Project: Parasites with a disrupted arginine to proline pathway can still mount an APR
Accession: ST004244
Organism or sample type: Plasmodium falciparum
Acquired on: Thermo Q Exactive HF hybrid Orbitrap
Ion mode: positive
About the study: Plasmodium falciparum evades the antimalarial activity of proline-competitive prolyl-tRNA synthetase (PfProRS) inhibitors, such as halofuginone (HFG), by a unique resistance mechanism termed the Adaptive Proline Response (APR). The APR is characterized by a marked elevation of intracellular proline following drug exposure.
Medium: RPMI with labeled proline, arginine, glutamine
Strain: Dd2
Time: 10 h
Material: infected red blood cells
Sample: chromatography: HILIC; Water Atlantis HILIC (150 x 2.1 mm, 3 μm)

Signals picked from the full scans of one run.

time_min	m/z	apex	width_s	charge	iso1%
4.95	319.277	5.0e5	2	-	-
4.95	354.255	4.7e5	4	1	38
4.95	322.190	5.0e5	2	1	23
4.96	98.512	1.7e6	3	-	-
4.96	110.020	1.3e6	9	-	-
4.96	390.336	4.0e5	6	-	-
4.97	100.075	2.6e6	7	-	-
4.97	196.169	2.5e6	3	-	-
4.97	187.225	2.1e6	3	-	-
4.97	284.331	2.0e6	2	1	14
4.97	220.206	1.3e6	1	-	-
4.97	80.064	6.4e5	2	-	-
4.97	72.071	4.0e5	7	-	-
4.97	272.294	2.4e6	3	1	20
4.97	80.063	8.3e5	2	-	-
4.97	501.053	6.6e5	32	-	-
4.97	321.256	4.7e5	3	-	-
4.98	361.292	2.9e6	4	-	-
4.98	321.181	1.0e6	2	1	17
4.98	254.166	7.9e5	2	1	18
4.98	304.263	8.4e5	3	1	20
4.98	198.185	3.5e6	1	-	-
4.98	118.065	1.1e6	3	-	-
4.98	376.284	6.2e5	3	1	23
4.98	273.232	4.7e5	2	1	21
4.99	144.982	1.7e6	7	1	5
4.99	231.170	9.1e5	3	1	11
4.99	144.938	4.6e5	23	-	-
4.99	172.956	7.9e5	16	-	-
4.99	165.113	4.4e5	3	-	-
5.00	187.225	1.5e6	2	-	-
5.00	217.154	2.8e6	3	1	11
5.00	138.049	8.2e5	2	-	-
5.00	314.247	8.0e5	2	1	23
5.00	276.232	7.7e5	3	1	25
5.00	177.043	6.1e5	18	-	-
5.00	76.559	4.7e5	2	-	-
5.00	158.096	4.4e5	3	1	19
5.01	196.169	2.5e6	3	-	-
5.01	290.247	2.4e6	3	1	24
5.01	240.151	6.9e5	2	1	19
5.02	198.185	3.5e6	4	-	-
5.02	118.065	8.7e5	1	-	-
5.02	108.081	3.8e5	44	-	-
5.03	332.258	1.8e6	4	1	19
5.03	203.139	1.6e6	1	-	-
5.03	179.040	6.2e5	17	-	-
5.03	206.190	1.4e6	2	1	16
5.03	187.144	6.7e5	13	-	-
5.03	158.027	3.0e6	4	-	-
5.03	118.065	9.1e5	1	-	-
5.05	203.139	2.8e6	1	1	10
5.05	138.049	1.1e6	1	-	-
5.05	122.097	5.9e5	4	-	-
5.06	102.128	5.4e5	10	-	-
5.08	98.512	1.1e6	7	-	-
5.08	165.113	7.7e5	5	-	-
5.08	198.185	3.3e6	6	-	-
5.08	100.075	2.4e6	9	-	-
5.08	110.020	7.5e5	12	-	-
5.08	172.956	6.4e5	2	-	-
5.09	143.118	7.5e5	4	-	-
5.10	122.097	6.7e5	1	-	-
5.10	187.225	5.7e5	2	-	-
5.11	165.113	9.7e5	12	-	-
5.11	143.118	9.0e5	2	1	8
5.11	179.040	6.3e5	2	-	-
5.11	102.128	5.8e5	5	1	8
5.11	158.027	2.0e6	8	-	-
5.13	172.956	5.1e5	3	-	-
5.13	709.071	5.1e5	16	-	-
5.14	122.097	6.9e5	6	1	11
5.14	179.040	6.7e5	2	-	-
5.16	196.169	2.2e6	2	-	-
5.16	172.956	4.6e5	2	-	-
5.16	198.185	3.0e6	2	-	-
5.17	141.000	7.1e5	4	-	-
5.18	391.052	5.5e5	32	-	-
5.18	122.097	7.7e5	4	-	-
5.19	143.118	7.1e5	1	-	-
5.20	198.185	3.0e6	6	-	-
5.20	125.090	4.6e5	2	-	-
5.20	196.169	2.1e6	6	-	-
5.20	122.097	7.3e5	5	-	-
5.22	179.040	7.3e5	7	-	-
5.23	100.075	2.1e6	2	-	-
5.23	268.103	5.9e5	6	1	12
5.24	713.065	1.1e6	32	-	-
5.24	715.062	8.6e5	28	-	-
5.24	717.059	5.2e5	29	-	-
5.24	101.071	4.5e5	8	-	-
5.24	338.049	2.1e6	24	-	-
5.24	340.046	1.6e6	17	-	-
5.24	446.053	1.2e6	32	-	-
5.24	444.056	1.1e6	32	-	-
5.24	336.052	1.0e6	17	-	-
5.24	711.068	8.7e5	32	-	-
5.24	448.050	7.9e5	32	-	-
5.24	177.043	7.8e5	11	-	-
5.24	342.043	6.9e5	17	-	-
5.24	285.046	6.2e5	24	-	-
5.24	393.050	4.7e5	32	-	-
5.24	442.059	4.5e5	32	-	-
5.24	283.049	4.1e5	31	-	-
5.24	287.043	4.1e5	32	-	-
5.25	74.096	4.1e5	18	-	-
5.25	158.027	1.6e6	4	-	-
5.26	718.537	4.2e5	3	1	46
5.26	720.553	3.7e5	4	1	43
5.27	692.521	1.0e6	3	1	41
5.27	690.505	5.0e5	2	1	44
5.27	196.169	1.8e6	1	-	-
5.27	623.502	5.0e5	3	1	39
5.28	625.517	1.2e6	4	1	42
5.30	790.557	1.6e6	3	1	52
5.30	599.503	3.0e6	3	1	40
5.30	766.557	2.9e6	2	1	43
5.30	792.573	2.6e6	3	1	44
5.30	775.546	1.3e6	3	1	46
5.30	749.530	1.3e6	2	1	39
5.30	339.288	1.2e6	3	1	24
5.30	764.541	1.2e6	2	1	47
5.30	591.534	9.4e5	3	1	44
5.30	788.542	8.0e5	3	1	44
5.30	589.518	7.8e5	3	1	46
5.30	773.531	7.7e5	3	1	39
5.30	794.590	7.2e5	3	1	46
5.30	747.516	6.0e5	3	1	36
5.30	597.487	5.8e5	3	1	46
5.30	771.514	5.3e5	3	1	41
5.30	337.273	4.2e5	3	1	22
5.30	573.487	1.5e6	3	1	35
5.30	173.021	6.8e5	3	-	-
5.30	563.502	5.3e5	3	1	40
5.31	627.534	9.6e5	6	1	47
5.31	549.487	9.4e5	3	1	36
5.31	98.984	6.6e5	3	-	-
5.31	198.185	2.7e6	3	-	-
5.31	467.372	5.0e5	3	1	37
5.32	196.169	1.9e6	2	-	-
5.32	493.388	6.6e5	3	1	36
5.32	261.036	6.5e5	2	1	9
5.32	449.148	4.1e5	3	1	18
5.33	100.075	2.3e6	6	-	-
5.33	158.027	2.0e6	2	-	-
5.34	198.185	3.3e6	1	-	-
5.34	100.075	2.4e6	2	-	-
5.34	196.169	2.3e6	1	-	-
5.34	98.984	3.9e5	2	-	-
5.34	137.046	6.2e5	6	-	-
5.34	182.985	3.9e5	2	-	-
5.35	158.027	2.2e6	3	-	-
5.36	137.046	5.6e5	3	-	-
5.37	141.958	4.8e5	5	-	-
5.37	196.169	2.6e6	2	-	-
5.37	186.222	1.0e6	14	-	-
5.37	110.020	8.5e5	5	-	-
5.37	172.956	6.7e5	6	-	-
5.38	100.075	2.9e6	3	-	-
5.38	98.512	1.1e6	6	-	-
5.38	182.985	6.0e5	4	1	6
5.38	124.087	3.6e6	1	-	-
5.40	130.159	4.0e5	13	-	-
5.41	100.075	3.0e6	1	-	-
5.41	196.169	2.8e6	2	-	-
5.41	144.982	4.9e5	2	-	-
5.43	137.046	4.8e5	4	-	-
5.44	158.027	2.1e6	4	-	-
5.45	124.087	3.3e6	2	-	-
5.45	100.075	3.0e6	5	-	-
5.45	216.085	1.2e6	8	-	-
5.45	269.976	5.3e5	11	-	-
5.47	102.128	5.0e5	16	-	-
5.48	80.948	5.5e5	9	-	-
5.48	176.961	3.8e5	11	-	-
5.49	100.076	3.1e6	2	-	-
5.50	74.096	8.6e5	12	-	-
5.50	137.046	3.7e5	8	-	-
5.50	118.065	9.0e5	16	-	-
5.51	284.098	6.3e5	5	1	12
5.51	163.133	3.7e5	25	-	-
5.51	196.170	3.0e6	7	-	-
5.51	279.093	1.1e6	25	-	-
5.53	100.076	3.2e6	1	-	-
5.53	141.000	7.8e5	23	-	-
5.54	250.987	1.4e6	11	-	-
5.54	196.097	4.5e5	4	1	10
5.54	195.088	5.5e5	13	-	-
5.55	196.170	3.2e6	3	-	-
5.55	549.416	3.8e5	3	2	55
5.57	776.557	1.6e6	3	1	50
5.57	774.540	7.5e5	4	1	52
5.57	780.588	2.7e6	3	1	52
5.59	778.573	2.3e6	4	1	51
5.59	153.054	4.9e5	1	-	-
5.59	195.088	4.9e5	3	-	-
5.59	750.541	3.4e6	4	1	48
5.59	196.169	3.0e6	2	-	-
5.59	748.525	1.4e6	3	1	45
5.59	118.065	8.9e5	3	-	-
